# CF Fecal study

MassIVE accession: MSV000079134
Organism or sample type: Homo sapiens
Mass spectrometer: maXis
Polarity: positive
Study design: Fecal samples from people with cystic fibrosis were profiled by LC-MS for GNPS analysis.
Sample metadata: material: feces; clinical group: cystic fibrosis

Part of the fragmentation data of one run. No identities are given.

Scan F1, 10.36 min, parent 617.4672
109.102 [5.80], 159.118 [3.20], 161.134 [3.06], 175.087 [12.10], 393.969 [3.92], 472.416 [9.67], 473.426 [3.52], 597.440 [5.57], 600.501 [3.29], 614.446 [3.79], 615.458 [18.85], 617.466 [100.00]

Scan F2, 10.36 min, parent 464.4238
165.092 [9.16], 177.088 [6.83], 445.362 [10.28], 464.425 [100.00]

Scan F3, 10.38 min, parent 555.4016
107.084 [5.87], 131.086 [6.68], 147.114 [4.12], 165.091 [8.81], 175.149 [5.81], 257.213 [4.06], 342.315 [4.06], 391.314 [4.25], 411.379 [6.37], 425.266 [4.93], 517.421 [5.31], 553.434 [11.74], 555.400 [100.00]

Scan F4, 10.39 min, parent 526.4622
105.070 [2.53], 121.098 [3.94], 142.029 [3.75], 164.141 [3.02], 176.145 [4.56], 189.163 [3.94], 210.149 [11.37], 222.146 [12.48], 223.153 [3.41], 236.164 [4.98], 482.460 [2.41], 523.594 [9.38], 524.447 [3.98], 524.591 [2.87], 526.462 [100.00]

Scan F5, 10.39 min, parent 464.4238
109.103 [5.29], 136.077 [10.42], 165.090 [10.59], 171.116 [5.62], 179.068 [7.94], 196.096 [17.37], 445.371 [5.46], 462.361 [11.74], 464.424 [100.00]

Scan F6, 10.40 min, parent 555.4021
105.070 [3.36], 133.101 [3.46], 149.131 [4.08], 161.134 [3.27], 175.112 [3.03], 231.213 [3.17], 235.174 [3.27], 241.191 [6.00], 265.250 [3.07], 391.322 [10.33], 392.321 [4.80], 521.433 [5.43], 531.537 [4.90], 534.422 [4.18], 553.388 [5.52], 553.441 [5.96], 555.401 [100.00]

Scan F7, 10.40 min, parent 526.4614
176.143 [3.60], 177.147 [1.55], 200.155 [1.75], 210.149 [4.43], 211.153 [2.17], 222.148 [10.23], 222.182 [2.71], 223.154 [3.94], 236.170 [2.93], 293.252 [1.58], 480.456 [2.14], 489.394 [1.70], 523.596 [4.21], 524.445 [2.07], 526.462 [100.00]

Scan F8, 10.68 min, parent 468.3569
165.094 [13.57], 166.094 [7.64], 186.069 [4.77], 466.440 [100.00], 468.355 [68.46]

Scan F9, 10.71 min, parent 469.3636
144.078 [5.51], 149.093 [7.73], 150.128 [5.74], 165.090 [7.65], 466.439 [100.00], 466.536 [5.51], 467.443 [55.57], 469.365 [79.20]

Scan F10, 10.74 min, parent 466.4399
162.125 [6.54], 165.090 [25.98], 320.330 [3.15], 429.371 [4.73], 449.349 [5.40], 463.300 [3.01], 463.349 [5.25], 464.423 [5.59], 464.479 [3.73], 466.441 [100.00]

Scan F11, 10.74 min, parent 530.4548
131.088 [5.14], 149.098 [9.59], 165.090 [58.30], 166.095 [12.88], 177.091 [21.98], 179.109 [26.44], 207.095 [4.52], 417.346 [4.52], 443.388 [25.76], 444.387 [12.88], 528.377 [7.06], 528.480 [6.03], 530.454 [100.00]

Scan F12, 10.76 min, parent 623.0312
125.992 [21.22], 204.976 [23.23], 269.936 [24.64], 274.928 [16.37], 287.944 [18.19], 289.937 [17.78], 291.939 [20.20], 331.946 [31.51], 333.950 [16.16], 351.955 [29.91], 373.969 [20.00], 393.971 [59.20], 413.979 [23.23], 415.971 [34.34], 455.984 [30.51], 475.998 [44.04], 477.987 [31.92], 478.988 [32.33], 540.005 [89.51], 558.018 [54.17], 620.509 [18.79], 623.029 [100.00]

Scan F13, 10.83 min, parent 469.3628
186.061 [7.12], 305.283 [5.96], 466.438 [51.18], 466.532 [13.36], 467.443 [33.66], 467.539 [7.83], 469.359 [100.00]

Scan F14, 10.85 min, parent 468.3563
109.105 [2.44], 165.091 [10.11], 166.094 [3.43], 466.441 [22.16], 466.529 [4.03], 468.356 [100.00]

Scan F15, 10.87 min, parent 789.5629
163.144 [1.26], 184.073 [22.35], 185.075 [2.20], 247.168 [1.54], 357.278 [12.02], 358.283 [10.14], 359.285 [3.80], 397.271 [8.04], 398.275 [3.23], 415.280 [10.50], 416.283 [1.46], 417.298 [1.18], 447.286 [2.21], 750.584 [1.23], 751.570 [1.38], 768.581 [4.76], 769.583 [2.13], 785.587 [2.47], 786.597 [1.87], 787.540 [1.49], 787.561 [1.36], 789.563 [100.00]

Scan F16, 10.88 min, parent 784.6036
184.073 [48.51], 221.153 [4.97], 243.209 [4.26], 339.268 [6.02], 357.278 [100.00], 358.282 [27.76], 359.286 [5.55], 731.559 [4.83], 749.567 [9.87], 767.580 [34.23], 768.582 [18.41], 769.587 [4.20]

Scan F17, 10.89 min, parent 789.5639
181.122 [2.17], 184.073 [26.17], 186.078 [2.43], 207.145 [2.06], 325.203 [2.15], 340.267 [2.58], 357.277 [18.12], 358.285 [18.12], 359.285 [5.53], 397.273 [10.28], 398.271 [2.32], 415.282 [9.96], 416.283 [4.53], 433.292 [2.36], 447.283 [3.04], 750.583 [2.51], 768.583 [4.64], 769.584 [4.15], 770.585 [2.77], 785.587 [6.96], 787.562 [3.19], 789.564 [100.00]

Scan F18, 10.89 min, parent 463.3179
109.096 [3.14], 165.091 [6.94], 167.073 [4.74], 442.375 [5.06], 461.404 [4.31], 463.318 [100.00]

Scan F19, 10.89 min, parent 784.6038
161.137 [4.93], 184.073 [44.68], 195.136 [4.55], 215.179 [7.70], 247.168 [4.50], 321.258 [6.27], 339.266 [8.53], 357.278 [100.00], 358.281 [26.15], 359.284 [4.25], 731.566 [4.85], 749.566 [11.44], 750.568 [9.47], 767.581 [36.89], 768.583 [15.91], 769.587 [10.02], 784.594 [20.75]

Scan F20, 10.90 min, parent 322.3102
96.080 [7.22], 285.274 [6.82], 322.311 [100.00]

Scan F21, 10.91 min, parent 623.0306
249.992 [16.09], 269.936 [19.64], 274.931 [15.97], 280.152 [20.15], 288.932 [15.08], 289.941 [26.61], 291.939 [20.03], 309.953 [17.86], 311.948 [17.11], 331.951 [34.73], 336.950 [15.72], 351.957 [27.62], 353.954 [20.03], 393.969 [76.43], 413.972 [39.16], 415.968 [34.08], 475.995 [54.86], 477.993 [44.11], 495.994 [16.85], 540.005 [100.00], 558.019 [24.08], 623.030 [95.03]

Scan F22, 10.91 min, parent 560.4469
111.118 [4.03], 135.114 [2.51], 143.087 [2.68], 163.150 [2.57], 181.101 [2.74], 184.109 [2.82], 197.082 [4.28], 210.130 [3.84], 211.129 [2.79], 223.206 [2.65], 230.119 [4.34], 236.122 [2.79], 244.132 [10.23], 245.144 [2.60], 256.133 [11.86], 257.138 [4.28], 270.273 [3.54], 273.110 [3.01], 279.237 [3.51], 514.434 [4.26], 557.446 [3.84], 560.445 [100.00]

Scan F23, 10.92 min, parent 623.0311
248.977 [18.12], 267.933 [13.07], 269.938 [15.04], 274.929 [16.80], 280.157 [12.74], 289.942 [18.00], 331.955 [16.69], 333.946 [17.02], 351.961 [21.74], 373.963 [22.84], 393.968 [38.65], 415.970 [14.38], 455.989 [26.67], 457.984 [17.13], 475.991 [38.96], 476.992 [16.80], 477.987 [41.50], 540.006 [67.51], 558.017 [32.50], 589.483 [12.85], 621.502 [13.61], 623.029 [100.00]

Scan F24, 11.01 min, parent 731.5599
161.134 [4.95], 184.074 [15.16], 195.139 [11.04], 196.143 [4.39], 201.163 [5.78], 203.180 [8.15], 215.177 [6.61], 229.195 [5.26], 243.175 [4.16], 243.212 [6.33], 247.170 [4.35], 275.197 [7.60], 289.212 [4.51], 321.258 [4.99], 339.270 [7.01], 357.279 [100.00], 358.281 [25.05], 359.284 [5.38], 375.289 [5.58], 612.410 [4.16], 713.551 [15.00], 714.546 [4.39]

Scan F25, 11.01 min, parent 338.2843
111.120 [5.44], 134.096 [21.97], 266.189 [6.05], 267.196 [6.56], 296.159 [5.20], 298.310 [16.08], 299.312 [6.32], 336.324 [3.14], 338.284 [100.00]

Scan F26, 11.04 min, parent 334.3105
98.061 [5.12], 317.290 [12.27], 334.309 [100.00]

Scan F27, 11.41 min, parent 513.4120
121.967 [4.41], 131.961 [3.06], 144.980 [2.70], 254.281 [4.29], 282.309 [3.81], 286.313 [4.53], 493.442 [3.14], 510.389 [2.82], 510.558 [12.27], 511.560 [7.35], 513.410 [100.00]

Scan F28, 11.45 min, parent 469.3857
263.106 [5.24], 411.362 [3.25], 429.378 [4.56], 430.380 [4.11], 449.340 [3.52], 466.437 [7.67], 466.532 [14.36], 467.382 [7.09], 467.493 [3.07], 467.539 [9.53], 469.385 [100.00]

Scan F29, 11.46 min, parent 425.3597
95.087 [2.96], 107.084 [3.34], 109.101 [8.80], 132.100 [5.51], 135.119 [4.75], 161.130 [3.92], 165.090 [9.09], 175.108 [6.63], 175.145 [5.17], 177.166 [4.42], 201.127 [4.59], 229.159 [4.88], 366.368 [3.00], 411.366 [6.43], 425.360 [100.00]

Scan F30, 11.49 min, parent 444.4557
135.116 [5.25], 149.134 [4.20], 151.101 [5.50], 161.127 [10.80], 163.095 [3.40], 165.093 [8.91], 166.091 [3.30], 179.182 [3.30], 180.104 [7.40], 203.176 [6.60], 205.125 [10.61], 231.208 [3.60], 297.277 [5.35], 370.352 [6.10], 398.341 [9.11], 399.347 [4.00], 412.356 [5.20], 425.378 [3.30], 427.380 [5.75], 428.361 [3.35], 442.366 [5.00], 444.455 [100.00]
